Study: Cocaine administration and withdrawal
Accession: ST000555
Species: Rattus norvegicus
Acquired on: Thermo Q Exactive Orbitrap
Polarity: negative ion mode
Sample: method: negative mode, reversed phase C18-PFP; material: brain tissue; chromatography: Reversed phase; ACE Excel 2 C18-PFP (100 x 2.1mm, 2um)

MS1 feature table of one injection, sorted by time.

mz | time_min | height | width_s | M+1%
373.3 | 5.06 | 6.4e3 | 11 | -
989.5 | 5.06 | 5.7e3 | 7 | -
206.4 | 5.07 | 1.5e4 | 3 | -
334.5 | 5.07 | 1.4e4 | 7 | -
844.3 | 5.07 | 1.2e4 | 3 | -
294.3 | 5.07 | 1.0e4 | 6 | -
902.1 | 5.07 | 9.3e3 | 4 | -
920.0 | 5.07 | 7.2e3 | 3 | -
893.0 | 5.07 | 6.5e3 | 4 | -
384.2 | 5.07 | 6.3e3 | 8 | -
396.3 | 5.07 | 6.1e3 | 2 | -
865.3 | 5.07 | 6.1e3 | 5 | -
583.2 | 5.07 | 5.9e3 | 4 | -
194.2 | 5.08 | 3.1e4 | 2 | -
291.2 | 5.08 | 1.7e4 | 5 | -
239.2 | 5.08 | 1.6e4 | 2 | -
451.3 | 5.08 | 7.7e3 | 2 | -
974.4 | 5.08 | 7.4e3 | 5 | -
550.4 | 5.08 | 6.9e3 | 2 | -
459.2 | 5.08 | 6.8e3 | 5 | -
611.1 | 5.08 | 5.8e3 | 3 | -
500.9 | 5.08 | 5.8e3 | 3 | -
525.3 | 5.08 | 5.7e3 | 4 | -
899.6 | 5.08 | 5.7e3 | 3 | -
185.1 | 5.08 | 2.6e4 | 6 | -
325.2 | 5.08 | 1.4e4 | 4 | -
385.3 | 5.08 | 1.3e4 | 2 | -
914.6 | 5.08 | 9.4e3 | 5 | -
524.3 | 5.08 | 7.6e3 | 5 | -
925.2 | 5.08 | 6.7e3 | 3 | 61
437.2 | 5.08 | 6.5e3 | 13 | -
149.0 | 5.08 | 6.4e3 | 2 | -
951.7 | 5.08 | 5.9e3 | 4 | -
489.3 | 5.08 | 5.8e3 | 5 | -
627.4 | 5.08 | 5.7e3 | 8 | 63
517.4 | 5.09 | 1.5e4 | 2 | -
524.6 | 5.09 | 8.2e3 | 3 | -
542.0 | 5.09 | 6.1e3 | 4 | -
258.2 | 5.09 | 6.0e3 | 3 | -
862.2 | 5.09 | 5.8e3 | 3 | -
653.3 | 5.09 | 5.7e3 | 5 | -
209.1 | 5.10 | 1.6e4 | 2 | -
356.4 | 5.10 | 1.2e4 | 6 | -
382.3 | 5.10 | 9.8e3 | 3 | -
677.3 | 5.10 | 6.3e3 | 7 | -
265.3 | 5.10 | 2.1e4 | 2 | -
245.2 | 5.10 | 1.5e4 | 2 | -
264.5 | 5.10 | 1.2e4 | 3 | -
367.2 | 5.10 | 1.2e4 | 3 | -
998.3 | 5.10 | 8.6e3 | 3 | -
440.6 | 5.10 | 8.4e3 | 3 | -
480.3 | 5.10 | 7.9e3 | 7 | -
897.4 | 5.10 | 6.1e3 | 3 | -
315.4 | 5.11 | 3.0e4 | 5 | -
430.3 | 5.11 | 8.2e3 | 5 | -
995.5 | 5.11 | 8.2e3 | 7 | -
824.0 | 5.11 | 6.1e3 | 6 | -
301.1 | 5.12 | 2.6e4 | 3 | 31
463.3 | 5.12 | 1.8e4 | 2 | -
432.2 | 5.12 | 7.7e3 | 4 | -
988.0 | 5.12 | 7.4e3 | 3 | -
886.6 | 5.12 | 7.2e3 | 2 | -
811.6 | 5.12 | 6.8e3 | 3 | -
193.1 | 5.12 | 6.7e3 | 3 | -
761.2 | 5.12 | 6.1e3 | 3 | -
420.3 | 5.12 | 6.1e3 | 5 | -
401.2 | 5.13 | 1.5e4 | 3 | -
764.5 | 5.13 | 9.1e3 | 2 | -
413.3 | 5.13 | 8.1e3 | 11 | -
725.0 | 5.13 | 8.0e3 | 5 | -
363.2 | 5.13 | 7.5e3 | 4 | -
847.4 | 5.13 | 6.4e3 | 2 | -
861.5 | 5.13 | 6.3e3 | 5 | -
955.3 | 5.13 | 6.1e3 | 5 | -
521.4 | 5.13 | 5.9e3 | 5 | -
337.1 | 5.13 | 2.2e4 | 2 | 23
288.1 | 5.13 | 2.0e4 | 2 | -
498.4 | 5.13 | 1.7e4 | 2 | -
233.2 | 5.13 | 1.5e4 | 2 | -
442.7 | 5.13 | 1.0e4 | 3 | -
418.3 | 5.13 | 8.5e3 | 15 | -
809.3 | 5.13 | 8.3e3 | 4 | -
513.5 | 5.13 | 6.3e3 | 7 | -
739.4 | 5.13 | 5.8e3 | 8 | -
701.2 | 5.14 | 1.5e4 | 2 | 36
417.2 | 5.14 | 1.4e4 | 2 | -
740.7 | 5.14 | 1.2e4 | 2 | -
762.0 | 5.14 | 1.2e4 | 3 | 67
305.2 | 5.14 | 1.1e4 | 3 | -
784.8 | 5.14 | 1.1e4 | 3 | 70
948.7 | 5.14 | 9.9e3 | 6 | -
444.5 | 5.14 | 8.7e3 | 6 | -
360.6 | 5.14 | 7.8e3 | 8 | -
718.5 | 5.14 | 7.0e3 | 3 | -
953.0 | 5.14 | 6.9e3 | 5 | 56
841.8 | 5.14 | 6.4e3 | 3 | -
959.8 | 5.14 | 6.1e3 | 4 | -
354.3 | 5.14 | 5.7e3 | 14 | -
448.4 | 5.15 | 2.2e4 | 3 | -
679.0 | 5.15 | 2.2e4 | 3 | 58
304.3 | 5.15 | 1.8e4 | 2 | -
235.2 | 5.15 | 1.8e4 | 2 | -
493.0 | 5.15 | 1.7e4 | 5 | -
416.3 | 5.15 | 1.2e4 | 2 | -
449.3 | 5.15 | 1.2e4 | 6 | -
479.5 | 5.15 | 1.0e4 | 3 | -
512.7 | 5.15 | 7.7e3 | 6 | -
978.2 | 5.15 | 6.3e3 | 7 | -
402.2 | 5.15 | 3.3e4 | 2 | -
475.0 | 5.15 | 1.8e4 | 3 | 46
515.2 | 5.15 | 8.1e3 | 3 | -
839.5 | 5.15 | 8.0e3 | 5 | -
752.7 | 5.15 | 7.4e3 | 4 | -
381.4 | 5.16 | 2.1e4 | 2 | -
320.3 | 5.16 | 1.8e4 | 2 | -
433.2 | 5.16 | 1.2e4 | 4 | -
393.4 | 5.16 | 1.1e4 | 3 | -
473.3 | 5.16 | 9.9e3 | 4 | -
929.4 | 5.16 | 8.5e3 | 2 | -
942.4 | 5.16 | 8.5e3 | 4 | -
908.1 | 5.16 | 6.2e3 | 2 | -
570.9 | 5.16 | 5.7e3 | 4 | -
447.2 | 5.17 | 2.6e4 | 2 | -
203.1 | 5.17 | 2.6e4 | 3 | -
399.2 | 5.17 | 2.3e4 | 2 | -
506.3 | 5.17 | 2.2e4 | 3 | 44
284.3 | 5.17 | 1.8e4 | 2 | -
866.1 | 5.17 | 1.6e4 | 2 | -
857.1 | 5.17 | 1.3e4 | 3 | 72
547.6 | 5.17 | 1.3e4 | 2 | -
470.5 | 5.17 | 1.3e4 | 2 | -
472.2 | 5.17 | 1.3e4 | 2 | -
988.3 | 5.17 | 1.2e4 | 4 | -
645.6 | 5.17 | 1.1e4 | 3 | -
736.4 | 5.17 | 1.1e4 | 2 | -
625.3 | 5.17 | 1.1e4 | 3 | 57
349.4 | 5.17 | 1.1e4 | 3 | -
611.5 | 5.17 | 1.1e4 | 2 | -
496.7 | 5.17 | 1.1e4 | 3 | -
902.4 | 5.17 | 1.0e4 | 6 | -
878.3 | 5.17 | 1.0e4 | 5 | -
747.4 | 5.17 | 1.0e4 | 3 | -
874.0 | 5.17 | 9.7e3 | 3 | -
169.2 | 5.17 | 9.2e3 | 2 | -
828.4 | 5.17 | 8.6e3 | 4 | -
601.5 | 5.17 | 7.7e3 | 3 | -
545.4 | 5.17 | 7.3e3 | 5 | -
585.3 | 5.17 | 7.3e3 | 5 | -
633.1 | 5.17 | 7.0e3 | 3 | -
971.6 | 5.17 | 6.9e3 | 4 | -
650.5 | 5.17 | 6.1e3 | 2 | -
750.9 | 5.17 | 5.9e3 | 4 | -
488.4 | 5.17 | 5.8e3 | 6 | -
386.3 | 5.17 | 5.7e3 | 3 | -
705.2 | 5.17 | 2.0e4 | 2 | -
294.0 | 5.17 | 1.8e4 | 2 | -
789.2 | 5.17 | 1.8e4 | 2 | -
961.5 | 5.17 | 1.5e4 | 2 | -
497.2 | 5.17 | 1.4e4 | 2 | -
712.3 | 5.17 | 1.2e4 | 4 | -
765.8 | 5.17 | 1.0e4 | 4 | -
356.8 | 5.17 | 8.6e3 | 4 | -
977.0 | 5.17 | 8.2e3 | 4 | -
362.4 | 5.17 | 8.1e3 | 4 | -
751.7 | 5.17 | 7.8e3 | 6 | -
853.0 | 5.17 | 7.5e3 | 5 | -
574.9 | 5.17 | 7.4e3 | 2 | -
911.3 | 5.17 | 7.0e3 | 3 | -
855.4 | 5.17 | 6.6e3 | 3 | -
740.5 | 5.17 | 6.0e3 | 2 | -
817.3 | 5.17 | 5.9e3 | 5 | -
571.6 | 5.17 | 5.8e3 | 2 | -
510.3 | 5.17 | 5.7e3 | 4 | -
766.6 | 5.18 | 1.9e4 | 3 | -
268.5 | 5.18 | 1.7e4 | 2 | -
741.3 | 5.18 | 1.2e4 | 3 | 53
884.4 | 5.18 | 1.1e4 | 2 | -
728.9 | 5.18 | 1.1e4 | 4 | -
795.2 | 5.18 | 9.9e3 | 1 | -
471.2 | 5.18 | 8.8e3 | 3 | -
743.3 | 5.18 | 8.4e3 | 5 | -
788.5 | 5.18 | 8.3e3 | 2 | -
903.0 | 5.18 | 7.9e3 | 4 | -
827.4 | 5.18 | 7.1e3 | 5 | -
922.7 | 5.18 | 7.0e3 | 3 | -
632.4 | 5.18 | 6.8e3 | 3 | -
982.2 | 5.18 | 6.7e3 | 5 | -
906.1 | 5.18 | 6.2e3 | 2 | -
285.3 | 5.19 | 3.2e4 | 2 | -
263.2 | 5.19 | 2.5e4 | 2 | -
359.3 | 5.19 | 2.5e4 | 2 | -
309.2 | 5.19 | 1.3e4 | 3 | -
384.3 | 5.19 | 1.0e4 | 3 | -
752.3 | 5.19 | 8.7e3 | 4 | -
441.4 | 5.19 | 7.6e3 | 5 | -
940.2 | 5.19 | 7.4e3 | 4 | -
887.4 | 5.19 | 7.0e3 | 8 | -
390.2 | 5.19 | 6.0e3 | 2 | -
370.2 | 5.19 | 1.9e4 | 3 | -
832.5 | 5.19 | 9.3e3 | 3 | -
